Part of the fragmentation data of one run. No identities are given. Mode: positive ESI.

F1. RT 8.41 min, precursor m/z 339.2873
(84.0765, 2.7)
(98.9750, 14.9)
(102.1319, 4.9)
(135.1203, 1.7)
(158.9938, 20.7)
(176.9483, 1.0)
(218.9487, 2.2)
(219.0164, 9.8)
(219.0529, 4.9)
(219.0667, 3.3)
(237.0061, 4.5)
(255.1416, 3.5)
(256.9623, 21.3)
(256.9834, 2.4)
(279.0525, 2.5)
(279.0796, 1.2)
(339.2894, 100.0)

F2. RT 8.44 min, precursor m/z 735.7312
(88.1133, 24.6)
(184.0721, 2.1)
(264.2689, 5.8)
(282.2812, 0.8)
(600.6070, 0.5)
(612.6073, 1.3)
(630.6144, 23.6)
(648.6277, 9.1)
(733.3804, 0.6)
(735.7330, 100.0)

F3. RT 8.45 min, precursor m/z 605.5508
(55.0594, 0.8)
(57.0748, 1.5)
(95.0850, 1.0)
(143.1500, 1.2)
(159.0781, 0.6)
(215.1312, 0.8)
(215.1457, 2.3)
(223.0515, 8.4)
(264.2653, 10.7)
(265.2624, 2.5)
(267.1149, 1.7)
(271.2042, 5.1)
(279.1155, 14.2)
(335.1591, 1.9)
(335.1784, 13.8)
(531.2983, 4.7)
(605.5491, 100.0)

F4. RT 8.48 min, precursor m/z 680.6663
(59.0662, 3.9)
(137.1311, 2.2)
(381.2881, 2.5)
(383.1340, 2.5)
(383.3083, 27.3)
(407.3171, 31.1)
(439.1956, 2.7)
(495.2632, 25.8)
(551.3251, 28.8)
(551.3467, 4.5)
(568.2842, 4.6)
(575.4921, 19.6)
(575.5208, 9.2)
(607.3890, 47.1)
(663.4575, 100.0)
(680.6624, 48.0)

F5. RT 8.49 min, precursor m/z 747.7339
(184.0737, 26.9)
(185.0755, 7.1)
(262.2520, 10.7)
(264.2664, 16.1)
(347.2215, 3.3)
(349.2375, 4.0)
(403.2268, 2.9)
(429.3572, 3.0)
(431.3423, 3.0)
(432.3494, 3.4)
(459.2784, 3.5)
(606.5597, 3.5)
(612.6166, 15.8)
(630.6166, 100.0)
(648.6216, 30.0)
(648.6509, 4.1)
(687.5163, 10.4)
(747.7228, 27.6)

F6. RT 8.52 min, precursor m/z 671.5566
(669.4288, 0.9)
(671.5601, 100.0)

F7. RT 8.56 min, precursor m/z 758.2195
(147.0639, 2.0)
(184.0719, 1.8)
(207.0326, 1.7)
(221.0838, 2.8)
(266.9985, 1.0)
(281.0510, 16.1)
(295.1040, 0.8)
(324.9835, 0.6)
(326.9659, 1.5)
(341.0172, 7.0)
(355.0696, 4.6)
(369.1200, 0.6)
(415.0356, 4.8)
(429.0882, 7.5)
(474.9977, 0.5)
(503.1063, 9.9)
(758.2194, 100.0)

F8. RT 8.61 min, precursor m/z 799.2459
(59.0641, 5.6)
(149.0216, 2.9)
(167.0345, 2.8)
(184.0715, 7.6)
(233.1833, 2.5)
(261.1567, 4.3)
(279.1658, 3.6)
(391.2848, 19.1)
(392.2854, 17.0)
(552.5080, 5.0)
(651.5304, 4.8)
(737.4468, 2.9)
(738.5894, 5.8)
(781.5272, 5.2)
(781.5535, 2.2)
(790.0659, 7.5)
(796.5178, 6.1)
(799.2402, 100.0)

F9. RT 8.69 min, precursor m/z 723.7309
(88.1127, 22.1)
(102.1256, 0.9)
(264.2678, 1.8)
(323.2222, 1.5)
(327.0728, 0.8)
(551.3229, 2.0)
(608.5491, 5.6)
(608.5738, 13.2)
(618.6160, 24.2)
(624.6274, 1.1)
(636.6057, 2.8)
(636.6340, 3.9)
(663.4489, 11.5)
(663.5565, 7.1)
(664.4397, 2.2)
(706.4892, 7.7)
(706.5226, 1.7)
(723.7291, 100.0)

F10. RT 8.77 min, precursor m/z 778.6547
(184.0709, 5.1)
(221.0474, 20.3)
(386.2795, 7.0)
(387.2852, 23.8)
(392.2959, 9.6)
(425.3170, 4.9)
(439.3359, 4.7)
(461.2850, 4.5)
(473.3293, 21.7)
(579.5320, 4.7)
(637.5020, 4.1)
(637.5222, 9.6)
(637.5445, 5.5)
(725.6025, 5.0)
(743.6179, 90.2)
(760.6547, 4.1)
(761.6309, 5.8)
(778.6508, 100.0)

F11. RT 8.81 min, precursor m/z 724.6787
(59.0658, 6.1)
(83.0868, 1.4)
(100.1132, 20.1)
(591.4957, 3.1)
(608.3990, 8.4)
(609.5573, 2.1)
(609.5671, 5.0)
(633.6463, 1.1)
(664.4291, 1.1)
(664.4550, 17.0)
(664.4819, 3.3)
(706.5005, 3.4)
(706.6600, 6.8)
(707.4312, 3.4)
(707.4556, 4.0)
(707.4796, 3.7)
(707.5074, 37.1)
(724.6785, 100.0)

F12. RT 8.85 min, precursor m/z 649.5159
(133.1001, 1.9)
(135.1201, 0.6)
(147.1144, 1.6)
(159.1172, 1.1)
(235.0499, 0.8)
(252.2676, 0.5)
(264.2749, 1.2)
(337.2672, 0.6)
(443.3037, 0.7)
(562.4002, 2.4)
(593.4111, 2.9)
(614.6019, 9.2)
(631.5857, 0.8)
(632.6055, 0.8)
(632.6344, 10.6)
(649.5134, 100.0)

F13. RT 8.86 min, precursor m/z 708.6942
(59.0637, 10.0)
(89.0599, 2.0)
(133.0860, 5.3)
(175.0976, 1.8)
(177.1138, 2.9)
(233.1917, 3.8)
(255.1623, 1.7)
(277.2164, 9.0)
(409.3356, 7.3)
(411.3420, 1.7)
(575.5109, 1.7)
(579.3371, 3.4)
(603.5342, 4.9)
(632.6290, 4.2)
(690.6920, 1.7)
(691.4623, 35.1)
(706.4594, 1.7)
(708.6934, 100.0)

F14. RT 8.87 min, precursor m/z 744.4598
(109.1014, 4.8)
(149.1339, 7.5)
(177.1639, 4.6)
(197.0806, 83.1)
(223.0978, 4.3)
(237.1123, 9.8)
(251.1298, 4.2)
(263.1272, 4.9)
(455.3160, 4.2)
(477.4415, 5.6)
(481.3401, 4.8)
(509.3540, 4.2)
(599.5039, 16.9)
(645.4976, 4.8)
(695.5372, 5.0)
(709.5517, 15.3)
(727.5663, 100.0)
(744.4637, 17.5)

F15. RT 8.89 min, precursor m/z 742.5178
(184.0708, 15.2)
(219.1759, 6.9)
(352.3433, 8.7)
(599.5048, 100.0)
(601.5204, 17.1)
(627.5212, 2.9)
(689.5204, 12.2)
(707.4866, 15.4)
(742.5269, 43.3)

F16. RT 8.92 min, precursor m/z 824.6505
(133.0793, 3.8)
(184.0702, 6.5)
(184.0828, 2.0)
(224.0854, 7.4)
(226.1119, 6.6)
(360.2183, 2.1)
(484.3473, 2.4)
(496.3455, 4.9)
(766.5760, 1.5)
(824.6467, 100.0)

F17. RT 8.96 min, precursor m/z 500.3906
(88.1151, 4.8)
(102.1291, 6.7)
(133.0873, 1.7)
(315.1758, 9.1)
(346.9407, 1.4)
(371.2437, 12.0)
(374.9707, 17.7)
(427.3016, 4.5)
(483.3699, 11.3)
(500.3906, 100.0)

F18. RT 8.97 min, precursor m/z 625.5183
(109.1020, 0.5)
(263.2301, 1.0)
(487.3520, 0.8)
(625.5161, 100.0)

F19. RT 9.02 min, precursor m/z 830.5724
(88.1132, 0.6)
(184.0723, 18.2)
(599.4986, 2.1)
(723.3368, 1.7)
(723.3583, 1.7)
(771.4767, 4.0)
(771.5204, 1.8)
(813.5213, 5.5)
(813.5563, 3.2)
(813.5897, 0.6)
(813.6944, 3.1)
(830.5673, 100.0)

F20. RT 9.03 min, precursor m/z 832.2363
(147.0654, 1.8)
(184.0706, 3.6)
(221.0841, 6.5)
(266.9973, 2.5)
(277.2161, 1.4)
(281.0525, 9.1)
(326.9621, 1.2)
(341.0262, 2.7)
(355.0703, 22.4)
(400.9833, 1.9)
(415.0363, 4.4)
(429.0844, 3.9)
(503.1138, 5.0)
(651.5462, 1.5)
(815.1906, 1.4)
(815.2130, 2.1)
(829.5777, 2.5)
(832.2368, 100.0)

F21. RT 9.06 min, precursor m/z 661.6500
(346.3340, 6.8)
(360.3445, 3.4)
(562.3996, 6.0)
(626.6106, 100.0)
(644.6405, 3.5)

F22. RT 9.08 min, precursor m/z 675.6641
(360.3513, 22.5)
(640.6260, 100.0)
(658.6382, 3.2)
(675.6626, 13.5)

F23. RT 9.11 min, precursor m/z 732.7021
(88.1131, 11.2)
(89.0616, 3.9)
(121.0714, 3.0)
(133.0845, 5.4)
(177.1148, 5.5)
(184.0721, 65.9)
(221.1440, 3.1)
(337.2334, 8.8)
(491.2886, 9.1)
(547.3225, 17.7)
(547.3498, 3.2)
(603.4176, 19.4)
(696.5836, 9.1)
(715.5239, 14.7)
(732.7039, 100.0)

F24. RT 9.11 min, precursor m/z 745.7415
(88.0775, 26.7)
(88.1111, 74.8)
(184.0700, 34.9)
(185.0751, 18.6)
(601.5128, 33.5)
(604.5116, 25.2)
(604.5356, 100.0)

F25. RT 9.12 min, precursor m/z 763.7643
(184.0728, 42.8)
(185.0773, 6.1)
(343.2643, 2.2)
(646.6534, 9.1)
(664.6591, 4.3)
(680.6209, 4.8)
(681.6226, 100.0)
(703.5860, 4.6)
(703.6138, 3.0)
(763.7570, 4.9)

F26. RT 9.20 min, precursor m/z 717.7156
(59.0633, 97.1)
(60.0656, 7.0)
(60.0835, 13.5)
(184.0728, 100.0)
(576.5054, 8.2)
(602.5212, 4.6)
(640.6153, 24.7)
(640.6400, 10.2)

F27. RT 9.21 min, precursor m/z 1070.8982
(413.2653, 88.2)
(663.4534, 3.0)
(680.6166, 100.0)
(1070.8931, 72.3)

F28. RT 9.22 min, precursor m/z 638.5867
(184.0711, 3.8)
(453.1350, 8.9)
(509.1666, 3.2)
(621.3043, 100.0)
(621.3348, 10.5)

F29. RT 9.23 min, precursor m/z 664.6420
(89.0610, 1.6)
(121.0614, 1.5)
(133.0866, 8.1)
(165.0896, 2.2)
(177.1129, 2.6)
(221.1541, 1.8)
(233.1893, 4.6)
(277.2156, 14.3)
(279.1648, 2.0)
(303.2300, 1.5)
(309.1908, 3.3)
(321.2409, 4.8)
(495.2596, 1.6)
(535.2903, 4.5)
(552.3331, 2.3)
(608.3901, 5.7)
(647.4328, 40.4)
(664.6440, 100.0)

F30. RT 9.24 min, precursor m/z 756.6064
(100.1137, 2.3)
(184.0729, 1.9)
(337.2383, 24.6)
(360.3474, 1.1)
(397.2955, 1.8)
(416.3108, 1.3)
(696.5844, 35.6)
(756.6027, 100.0)

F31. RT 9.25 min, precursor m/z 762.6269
(184.0719, 21.5)
(343.2563, 3.2)
(680.6186, 100.0)
(680.6741, 2.8)
(702.6052, 4.4)

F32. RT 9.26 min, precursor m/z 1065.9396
(149.0206, 10.2)
(261.1494, 2.2)
(279.1523, 2.5)
(360.3434, 10.1)
(391.2841, 100.0)
(640.6227, 75.1)
(658.6395, 3.8)
(675.6678, 58.8)
(1065.9287, 48.3)

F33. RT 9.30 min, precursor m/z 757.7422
(55.0569, 0.6)
(83.0867, 1.2)
(100.1130, 20.1)
(184.0720, 3.1)
(337.2400, 3.8)
(338.2464, 3.8)
(552.5115, 1.1)
(601.5229, 0.9)
(659.5245, 0.7)
(696.5887, 1.2)
(697.5863, 9.5)
(699.4861, 0.8)
(722.5920, 0.9)
(740.6066, 0.8)
(757.7423, 100.0)

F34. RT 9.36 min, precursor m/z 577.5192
(89.0600, 7.6)
(121.0664, 7.1)
(133.0852, 14.6)
(165.0878, 10.1)
(177.1089, 11.3)
(178.1209, 5.0)
(197.0804, 19.1)
(221.1362, 4.7)
(234.1916, 13.3)
(277.2141, 14.9)
(278.2231, 25.7)
(413.2543, 9.6)
(447.2551, 13.3)
(448.2583, 6.6)
(448.2751, 9.3)
(516.3666, 4.3)
(560.3853, 97.2)
(577.5162, 100.0)

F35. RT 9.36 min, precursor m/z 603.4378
(88.1189, 4.0)
(187.1516, 5.9)
(197.0809, 31.6)
(355.2277, 12.1)
(603.4366, 100.0)

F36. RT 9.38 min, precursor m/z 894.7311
(83.0868, 0.9)
(100.1126, 13.2)
(807.5792, 0.7)
(891.8619, 0.8)
(894.7285, 100.0)

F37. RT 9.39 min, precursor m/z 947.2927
(59.0622, 100.0)
(277.2196, 22.8)

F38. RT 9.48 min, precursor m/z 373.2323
(67.0610, 2.6)
(197.0780, 11.3)
(296.9210, 22.1)
(373.2355, 100.0)

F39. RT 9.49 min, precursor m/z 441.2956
(98.9749, 9.8)
(189.0044, 18.1)
(197.0731, 9.2)
(197.0830, 27.7)
(199.0788, 4.6)
(409.2577, 6.6)
(423.2942, 27.0)
(441.2914, 100.0)

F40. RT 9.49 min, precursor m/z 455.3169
(95.0919, 2.0)
(197.0778, 17.3)
(455.3185, 100.0)

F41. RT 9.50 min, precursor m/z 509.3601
(121.1050, 3.8)
(197.0787, 57.4)
(509.3566, 100.0)

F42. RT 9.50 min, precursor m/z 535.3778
(197.0806, 22.4)
(517.3755, 12.1)
(517.4028, 8.1)
(535.3754, 100.0)

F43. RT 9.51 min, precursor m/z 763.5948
(125.1282, 0.5)
(184.0734, 14.3)
(185.0744, 3.2)
(616.1758, 5.8)
(616.1933, 5.8)
(727.4818, 1.3)
(727.5446, 5.1)
(763.5978, 100.0)

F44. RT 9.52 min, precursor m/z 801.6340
(184.0699, 3.0)
(219.1725, 7.4)
(496.6602, 1.4)
(784.5323, 5.3)
(801.6339, 100.0)

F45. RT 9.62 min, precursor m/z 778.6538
(193.0166, 4.4)
(221.0475, 19.3)
(237.0420, 3.2)
(385.2772, 2.5)
(387.2880, 10.2)
(392.2939, 5.4)
(393.2961, 2.9)
(461.2921, 6.8)
(473.3279, 28.4)
(489.3160, 2.9)
(507.4368, 4.2)
(579.5273, 5.2)
(637.5246, 11.6)
(725.6118, 12.1)
(743.6188, 98.1)
(760.6437, 3.3)
(761.6337, 9.3)
(778.6540, 100.0)

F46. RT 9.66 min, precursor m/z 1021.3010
(59.0605, 1.5)
(59.0650, 0.8)
(628.5325, 2.2)
(1019.3934, 1.9)
(1021.3052, 100.0)

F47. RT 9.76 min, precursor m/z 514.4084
(88.1134, 21.7)
(133.0902, 1.1)
(301.1468, 0.8)
(413.2691, 4.0)
(454.1623, 4.2)
(514.4070, 100.0)

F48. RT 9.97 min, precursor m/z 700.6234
(143.0155, 16.4)
(161.0272, 5.3)
(184.0732, 2.3)
(197.0835, 2.9)
(337.2622, 8.7)
(413.3080, 22.5)
(429.2440, 2.6)
(580.5326, 100.0)
(602.5194, 92.3)
(683.3507, 5.5)
(683.5944, 85.7)
(700.6185, 73.4)

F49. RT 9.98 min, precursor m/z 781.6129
(146.9809, 7.3)
(184.0711, 26.7)
(197.0792, 36.8)
(508.4448, 11.3)
(510.4582, 14.2)
(522.4454, 6.9)
(523.4822, 5.2)
(524.4747, 2.9)
(536.4682, 5.2)
(576.5002, 9.0)
(598.4886, 21.5)
(603.4476, 5.5)
(721.4760, 4.0)
(722.4688, 15.9)
(722.4873, 29.7)
(743.4664, 19.8)
(746.6166, 28.8)
(781.6132, 100.0)

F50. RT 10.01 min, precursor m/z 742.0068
(576.8456, 3.7)
(577.8494, 39.9)
(577.8827, 1.6)
(659.9352, 15.8)
(742.0040, 100.0)

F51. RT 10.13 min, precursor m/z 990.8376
(88.1149, 5.5)
(100.1100, 17.6)
(547.4842, 15.4)
(576.5046, 5.3)
(826.6823, 6.3)
(877.7292, 100.0)
(905.7222, 39.7)
(905.7628, 33.1)
(925.5584, 53.6)
(930.6492, 33.6)
(930.6855, 13.4)
(931.6675, 13.4)
(955.6196, 20.4)
(973.8384, 34.3)

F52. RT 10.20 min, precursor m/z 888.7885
(59.0623, 3.6)
(582.8327, 5.0)
(582.8436, 1.0)
(583.8427, 3.4)
(584.8352, 2.4)
(589.4830, 1.9)
(591.5220, 1.5)
(600.5240, 2.0)
(601.5204, 2.3)
(606.5087, 1.0)
(614.9059, 1.5)
(615.8907, 3.3)
(628.5428, 1.5)
(787.5988, 1.9)
(787.6162, 2.8)
(844.5581, 2.3)
(877.7275, 4.9)
(888.7778, 100.0)

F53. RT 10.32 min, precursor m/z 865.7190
(59.0618, 2.6)
(561.4738, 1.3)
(807.5612, 6.9)
(865.7170, 100.0)

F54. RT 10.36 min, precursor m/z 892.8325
(59.0617, 2.1)
(88.1127, 11.5)
(100.1151, 1.3)
(295.0788, 2.3)
(547.3557, 3.1)
(575.3685, 4.3)
(636.5090, 3.4)
(827.6617, 11.5)
(832.5307, 5.1)
(857.7059, 6.5)
(892.8238, 100.0)

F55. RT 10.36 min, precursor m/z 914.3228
(608.8629, 3.4)
(609.8651, 20.0)
(610.8698, 39.1)
(611.8784, 30.0)
(612.8834, 14.4)
(613.8893, 8.3)
(914.3245, 100.0)

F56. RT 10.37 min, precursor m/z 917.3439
(611.8779, 11.5)
(612.8828, 100.0)
(613.8902, 64.2)
(614.8953, 6.0)
(917.3431, 96.7)

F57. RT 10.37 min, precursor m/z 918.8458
(612.8836, 8.8)
(613.8886, 100.0)
(614.8952, 30.4)
(918.8483, 2.3)

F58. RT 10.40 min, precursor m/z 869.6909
(184.0750, 3.4)
(869.6983, 100.0)

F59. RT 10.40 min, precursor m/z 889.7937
(184.0664, 1.0)
(589.5197, 15.6)
(590.5046, 3.5)
(590.5217, 1.7)
(592.5076, 5.2)
(592.5281, 5.2)
(592.5694, 1.7)
(879.6904, 8.5)
(889.7834, 100.0)

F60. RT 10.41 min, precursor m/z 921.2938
(611.8707, 0.9)
(612.8821, 0.9)
(613.8883, 4.3)
(614.8930, 13.0)
(615.8942, 21.3)
(616.8980, 15.2)
(617.8997, 0.5)
(633.8597, 0.8)
(921.2985, 100.0)

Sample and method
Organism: Rattus norvegicus
Study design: Rats selectively bred for low (LCR) or high (HCR) running capacity were sampled at rest or after 10 minutes of exercise. Mitochondria isolated from gastrocnemius muscle were profiled by lipidomics-style LC-MS. The design compares exercise versus rest and the two lines.
Method: positive mode
Strain: high capacity runner (HCR)
Material: isolated skeletal muscle mitochondria (gastrocnemius)
Treatment: 10 minutes exercise
Data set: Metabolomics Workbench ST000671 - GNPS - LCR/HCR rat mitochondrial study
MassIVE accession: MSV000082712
